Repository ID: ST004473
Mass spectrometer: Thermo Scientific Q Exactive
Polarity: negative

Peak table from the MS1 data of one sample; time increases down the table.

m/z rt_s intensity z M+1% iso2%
392.985 387 4.0e4 - - -
118.030 387 3.6e4 - - -
979.348 389 7.8e4 - - -
732.665 389 6.1e4 - - -
769.332 389 5.5e4 - - -
390.987 389 5.2e4 - - -
71.014 389 4.6e4 - - -
332.916 389 3.9e4 - - -
88.040 389 3.6e4 - - -
221.042 390 6.9e4 - - -
728.006 390 6.1e4 - - -
183.061 392 2.6e5 - - -
219.141 392 6.2e4 - - -
702.502 392 4.2e4 - - -
756.505 395 5.8e4 - - -
173.072 395 5.5e4 - - -
207.044 395 5.3e4 - - -
355.485 395 5.1e4 - - -
203.052 396 1.8e5 - - -
767.337 396 1.5e5 - - -
890.510 396 8.0e4 - - -
215.071 396 7.8e4 - - -
218.934 396 6.4e4 - - -
945.511 396 5.8e4 - - -
179.094 396 5.0e4 - - -
840.504 396 4.6e4 - - -
250.145 397 4.4e4 - - -
165.078 399 2.6e5 - - -
624.663 399 6.1e4 - - -
696.998 399 5.9e4 - - -
137.083 400 1.0e5 - - -
464.487 400 3.8e4 - - -
836.509 402 9.7e4 - - -
942.680 402 7.8e4 - - -
948.006 402 6.8e4 - - -
193.893 402 5.1e4 - - -
497.992 402 5.0e4 - - -
103.040 402 4.2e4 - - -
293.176 403 1.4e5 - - -
410.652 403 1.3e5 - - -
925.679 403 1.0e5 - - -
393.278 403 9.3e4 - - -
372.304 403 6.7e4 - - -
183.999 403 4.3e4 - - -
675.004 405 1.0e5 - - -
820.338 405 8.2e4 - - -
891.010 405 6.4e4 - - -
876.003 405 5.8e4 - - -
251.115 405 5.4e4 - - -
905.758 405 5.3e4 - - -
748.338 405 5.2e4 - - -
549.331 405 5.0e4 - - -
164.072 405 4.4e4 - - -
600.491 406 7.0e4 - - -
89.043 406 5.2e4 - - -
167.066 407 5.2e4 - - -
842.001 409 1.1e5 - - -
589.327 409 8.4e4 - - -
904.261 409 5.7e4 - - -
150.002 409 4.6e4 - - -
787.001 410 1.5e5 - - -
605.663 410 1.2e5 - - -
604.332 410 9.3e4 - - -
534.992 410 7.5e4 - - -
149.024 410 7.1e4 - - -
694.335 410 6.5e4 - - -
699.328 410 6.3e4 - - -
695.001 412 1.1e5 - - -
927.675 412 1.0e5 - - -
766.670 413 1.8e5 - - -
241.031 413 1.7e5 - - -
607.660 413 1.0e5 - - -
890.011 413 9.9e4 - - -
411.318 413 9.4e4 - - -
70.965 413 8.9e4 - - -
143.028 413 8.7e4 - - -
945.343 413 8.4e4 - - -
141.030 413 8.4e4 - - -
764.008 413 7.9e4 - - -
390.987 413 7.7e4 - - -
495.662 413 7.4e4 - - -
696.999 413 6.2e4 - - -
625.329 413 4.9e4 - - -
552.660 415 3.5e5 - - -
464.321 415 1.8e5 - - -
697.996 415 1.8e5 - - -
781.676 415 1.4e5 3 77 -
554.657 415 1.3e5 - - -
243.028 415 7.0e4 - - -
478.660 415 6.6e4 - - -
553.991 416 2.3e5 - - -
480.658 416 2.3e5 - - -
692.006 416 1.2e5 - - -
781.010 416 1.1e5 - - -
252.055 416 1.0e5 - - -
981.344 416 8.4e4 - - -
728.006 416 8.2e4 - - -
732.666 416 6.8e4 - - -
444.656 417 2.8e5 - - -
463.655 417 2.6e5 - - -
446.653 417 2.3e5 - - -
641.664 417 2.1e5 - - -
447.319 417 1.9e5 - - -
659.998 417 1.9e5 - - -
405.992 417 1.8e5 - - -
462.324 417 1.8e5 - - -
802.006 417 1.7e5 - - -
333.477 417 1.6e5 - - -
570.994 417 1.6e5 - - -
482.655 417 1.5e5 - - -
642.996 417 1.5e5 - - -
604.997 417 1.4e5 - - -
768.002 417 1.4e5 - - -
980.679 417 1.2e5 - - -
837.675 417 1.2e5 - - -
892.007 417 1.1e5 - - -
572.990 417 1.0e5 - - -
147.066 417 1.0e5 - - -
546.489 417 1.0e5 - - -
661.994 417 1.0e5 - - -
979.348 417 9.8e4 - - -
841.335 417 9.4e4 - - -
586.665 417 9.1e4 - - -
593.501 417 7.8e4 - - -
679.662 417 7.1e4 - - -
644.326 417 6.6e4 - - -
445.988 419 3.3e5 - - -
784.338 419 3.2e5 - - -
275.481 419 3.1e5 - - -
300.984 419 2.8e5 - - -
622.000 419 2.4e5 - - -
551.328 419 2.2e5 - - -
569.995 419 2.2e5 - - -
872.011 419 1.8e5 - - -
625.994 419 1.8e5 1 55 -
802.671 419 1.8e5 - - -
658.001 419 1.6e5 - - -
461.659 419 1.6e5 - - -
874.008 419 1.4e5 - - -
70.927 419 1.4e5 - - -
803.337 419 1.4e5 - - -
731.334 419 1.3e5 - - -
599.492 419 1.3e5 - - -
606.995 419 1.2e5 - - -
942.016 419 1.1e5 - - -
621.002 419 1.1e5 - - -
587.330 419 1.1e5 - - -
195.889 419 1.1e5 - - -
231.953 419 1.0e5 - - -
196.973 419 1.0e5 - - -
729.337 419 9.9e4 - - -
278.477 419 9.7e4 - - -
623.331 419 9.6e4 - - -
483.320 419 9.0e4 - - -
891.008 419 8.6e4 - - -
704.500 419 8.6e4 - - -
870.680 419 8.5e4 - - -
589.992 419 8.5e4 - - -
328.983 419 7.9e4 - - -
916.512 419 7.7e4 - - -
836.343 419 6.1e4 - - -
110.917 420 4.2e5 - - -
496.994 420 3.9e5 - - -
427.654 420 3.7e5 - - -
438.485 420 3.6e5 1 47 24
836.676 420 3.5e5 3 102 -
434.491 420 3.3e5 - - -
385.482 420 3.2e5 - - -
783.007 420 3.1e5 1 60 106
428.320 420 2.7e5 - - -
513.996 420 2.6e5 - - -
514.994 420 2.5e5 3 93 -
595.498 420 2.4e5 - - -
274.483 420 2.3e5 - - -
659.332 420 2.2e5 - - -
429.651 420 2.1e5 - - -
640.999 420 2.0e5 - - -
408.655 420 2.0e5 - - -
766.005 420 1.9e5 - - -
518.656 420 1.9e5 3 101 -
307.974 420 1.9e5 - - -
496.328 420 1.8e5 - - -
801.339 420 1.8e5 - - -
413.981 420 1.8e5 - - -
409.321 420 1.7e5 - - -
677.666 420 1.7e5 - - -
837.507 420 1.6e5 1 74 48
594.500 420 1.6e5 - - -
172.098 420 1.6e5 - - -
765.339 420 1.4e5 - - -
872.676 420 1.4e5 - - -
943.014 420 1.4e5 - - -
926.343 420 1.4e5 - - -
661.329 420 1.4e5 - - -
178.950 420 1.3e5 - - -
834.678 420 1.3e5 3 103 -
840.670 420 1.3e5 3 105 -
764.673 420 1.3e5 - - -
356.483 420 1.2e5 - - -
804.670 420 1.2e5 - - -
871.344 420 1.1e5 - - -
447.985 420 9.6e4 - - -
982.010 420 8.8e4 - - -
357.482 420 8.5e4 - - -
201.967 420 8.5e4 - - -
330.980 420 8.4e4 - - -
566.999 420 7.9e4 - - -
129.940 420 7.4e4 - - -
838.340 420 6.9e4 - - -
355.485 420 6.8e4 - - -
180.947 420 6.3e4 - - -
205.039 420 5.8e4 - - -
352.989 422 4.2e5 - - -
146.967 422 4.1e5 - - -
551.994 422 3.9e5 - - -
516.659 422 3.7e5 3 94 -
276.480 422 3.7e5 - - -
693.337 422 3.5e5 - - -
112.999 422 3.3e5 - - -
445.322 422 3.2e5 - - -
500.988 422 3.2e5 - - -
277.478 422 3.2e5 - - -
553.325 422 3.1e5 - - -
838.672 422 3.0e5 3 95 -
428.986 422 2.9e5 - - -
492.487 422 2.9e5 1 46 -
380.490 422 2.9e5 - - -
426.989 422 2.8e5 - - -
487.494 422 2.8e5 - - -
543.493 422 2.7e5 - - -
542.494 422 2.7e5 - - -
596.497 422 2.6e5 - - -
479.992 422 2.6e5 - - -
783.672 422 2.6e5 3 72 -
597.495 422 2.6e5 - - -
481.989 422 2.5e5 - - -
481.323 422 2.5e5 - - -
692.671 422 2.4e5 - - -
326.488 422 2.3e5 - - -
164.012 422 2.2e5 - - -
730.003 422 2.2e5 1 43 68
426.323 422 2.1e5 - - -
550.663 422 2.1e5 - - -
544.491 422 2.0e5 - - -
406.991 422 2.0e5 - - -
568.996 422 2.0e5 - - -
946.010 422 2.0e5 1 41 -
203.042 422 2.0e5 - - -
677.001 422 1.9e5 1 38 62
606.328 422 1.9e5 - - -
642.330 422 1.9e5 - - -
359.979 422 1.9e5 - - -
541.496 422 1.8e5 - - -
660.664 422 1.8e5 - - -
658.666 422 1.8e5 - - -
443.991 422 1.8e5 - - -
425.657 422 1.7e5 - - -
643.661 422 1.7e5 - - -
304.979 422 1.7e5 - - -
873.342 422 1.7e5 - - -
587.996 422 1.7e5 - - -
588.661 422 1.7e5 - - -
459.994 422 1.6e5 - - -
800.674 422 1.6e5 - - -
640.333 422 1.6e5 - - -
514.662 422 1.5e5 - - -
386.481 422 1.5e5 - - -
433.493 422 1.5e5 - - -
571.992 422 1.5e5 - - -
639.667 422 1.5e5 - - -
291.210 422 1.4e5 - - -
486.496 422 1.4e5 - - -
698.663 422 1.4e5 - - -
549.997 422 1.3e5 - - -
412.982 422 1.3e5 - - -
360.978 422 1.3e5 - - -
479.326 422 1.2e5 - - -
917.510 422 1.2e5 1 67 -
675.669 422 1.2e5 - - -
804.003 422 1.1e5 - - -
678.332 422 1.1e5 - - -
757.504 422 1.1e5 - - -
176.953 422 1.1e5 - - -
928.341 422 1.0e5 - - -
876.004 422 1.0e5 - - -
166.009 422 9.9e4 - - -
329.982 422 9.9e4 - - -
143.970 422 9.7e4 - - -
194.976 422 9.7e4 - - -
800.008 422 9.5e4 - - -
468.981 422 9.4e4 - - -
223.074 422 9.4e4 - - -
392.319 422 9.3e4 - - -
657.335 422 9.0e4 - - -
980.014 422 8.9e4 - - -
585.998 422 8.9e4 - - -
555.323 422 8.8e4 - - -
540.497 422 8.7e4 - - -
365.247 422 8.4e4 - - -
254.971 422 7.0e4 - - -
463.488 422 6.7e4 - - -
358.463 422 5.4e4 - - -
145.070 423 4.0e5 - - -
105.019 423 3.8e5 - - -
466.984 423 3.8e5 - - -
158.082 423 3.6e5 - - -
623.997 423 3.5e5 1 60 -
622.998 423 2.7e5 - - -
944.013 423 2.6e5 - - -
519.987 423 2.4e5 - - -
785.670 423 2.3e5 - - -
598.493 423 2.0e5 - - -
129.019 423 1.9e5 - - -
458.996 423 1.9e5 - - -
193.070 423 1.7e5 - - -
501.654 423 1.7e5 - - -
443.325 423 1.7e5 - - -
121.033 423 1.6e5 - - -
874.674 423 1.6e5 - - -
730.670 423 1.6e5 - - -
545.490 423 1.5e5 - - -
875.338 423 1.4e5 - - -
676.335 423 1.3e5 - - -
319.241 423 1.3e5 - - -
786.003 423 1.1e5 3 111 -
159.025 423 1.1e5 - - -
125.097 423 1.1e5 - - -
141.973 423 1.0e5 - - -
978.682 423 9.1e4 - - -
157.051 423 8.5e4 - - -
600.491 423 8.5e4 - - -
799.343 423 8.4e4 - - -
768.668 423 7.5e4 - - -
620.004 423 7.4e4 - - -
156.030 423 7.4e4 - - -
756.505 423 6.4e4 - - -
329.093 425 3.4e5 - - -
126.031 425 2.4e5 - - -
144.067 425 2.1e5 - - -
201.113 425 1.8e5 - - -
163.040 425 1.4e5 - - -
122.045 425 1.3e5 - - -
567.998 425 9.5e4 - - -
138.067 425 9.1e4 - - -
137.083 425 8.3e4 - - -
143.035 425 7.9e4 - - -
146.046 425 7.2e4 - - -
97.066 425 6.6e4 - - -
184.061 425 5.2e4 - - -
198.954 426 3.3e5 - - -
127.015 426 1.5e5 - - -
171.066 426 1.3e5 - - -
200.932 426 1.3e5 - - -
128.081 426 1.2e5 - - -
129.050 426 1.2e5 - - -
215.129 426 1.2e5 - - -
198.935 426 1.0e5 - - -
120.049 426 8.9e4 - - -
112.040 426 8.8e4 - - -
128.072 426 8.7e4 - - -
127.076 426 7.4e4 - - -
144.030 426 7.1e4 - - -
162.056 426 5.9e4 - - -
96.922 427 4.2e5 - - -
279.233 427 2.6e5 - - -
179.038 427 2.1e5 - - -
130.051 427 1.9e5 - - -
165.078 427 1.8e5 - - -
144.870 427 1.5e5 - - -
185.082 427 1.5e5 - - -
137.024 427 1.4e5 - - -
146.867 427 1.3e5 - - -
215.010 427 9.5e4 - - -
126.056 427 8.8e4 - - -
197.958 427 8.4e4 - - -
113.061 427 7.6e4 - - -
199.098 427 7.2e4 - - -
114.056 427 6.7e4 - - -
170.082 427 6.2e4 - - -
74.024 429 3.0e5 - - -
98.025 429 2.2e5 - - -
171.103 429 2.2e5 - - -
118.969 429 1.6e5 - - -
157.087 429 1.6e5 - - -
128.892 429 1.3e5 - - -
252.942 429 1.0e5 - - -
122.025 429 8.9e4 - - -
186.113 429 8.8e4 - - -
76.031 429 8.5e4 - - -
335.125 429 7.7e4 - - -
141.092 429 7.2e4 - - -
114.020 429 7.1e4 - - -
232.925 429 6.2e4 - - -
99.045 429 5.6e4 - - -
156.067 429 5.6e4 - - -
104.034 429 4.7e4 - - -
271.228 429 4.7e4 - - -
132.886 429 3.9e4 - - -
169.070 430 4.2e5 - - -
330.919 430 4.1e5 1 22 53
